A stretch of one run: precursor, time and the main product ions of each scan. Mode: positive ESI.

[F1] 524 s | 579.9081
101.0957 674
115.1109 999
117.0871 973
169.1941 782
173.1320 816
173.1488 724
185.1322 707
214.1554 957
231.1966 766
233.2017 774
241.2215 857
260.0784 599
340.1069 740
523.5900 949

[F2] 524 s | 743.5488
177.1281 114
193.1190 192
251.1595 130
261.2224 999
262.2252 227
309.2056 218
310.2086 110
319.2620 590
320.2642 190
341.0205 115
377.2971 95
582.4056 103
661.4566 91
743.5596 309

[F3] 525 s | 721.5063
182.0145 179
198.8625 179
206.1294 205
228.1302 275
255.1502 152
361.7138 144
579.4561 160
662.9551 156
717.5370 175
718.5542 230
718.9901 142
719.4011 152
719.4959 144
721.5122 999

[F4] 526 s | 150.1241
91.0520 255
122.0673 178
150.1278 999

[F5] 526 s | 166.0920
80.9492 948
83.0557 827
125.0813 999

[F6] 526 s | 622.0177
111.1167 123
185.1881 130
187.1250 118
205.0805 150
228.1219 197
233.1724 118
289.9347 104
307.9851 109
314.8065 120
391.9761 131
393.9650 104
475.9900 119
540.0066 125
622.0269 999

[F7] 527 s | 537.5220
228.1159 40
281.2933 95
282.2786 999
283.2807 203
299.3043 258
363.7889 52
534.5977 42

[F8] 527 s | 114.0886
114.0899 999

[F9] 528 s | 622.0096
147.1052 524
196.1733 616
213.0170 595
227.2502 779
228.1179 999
249.0221 609
287.9499 517
290.9232 524
369.7685 524
377.2055 581
405.2447 729
422.2773 524
501.3355 680
540.0255 609

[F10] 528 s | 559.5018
113.1314 377
161.0969 297
161.1217 349
165.0720 433
184.8929 253
228.1157 999
269.1367 213
310.9646 265
319.1162 337
343.0283 217
374.1107 281
441.2998 445
453.7353 385
557.0237 289

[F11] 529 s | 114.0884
112.4001 34
114.0894 999

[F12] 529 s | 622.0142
117.0907 465
190.9011 432
227.1999 412
228.1171 412
243.9400 582
267.9398 601
345.2415 364
379.9863 451
447.2966 461
475.2967 340
529.7295 383
561.5287 490
619.2912 359
619.5201 999

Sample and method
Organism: Homo sapiens
Mass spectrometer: maXis
Preparation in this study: Skin swab extracts analysed by LC-MS/MS on a maXis qTOF instrument.
Sample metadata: material: skin swab extract
Data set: skin swabs
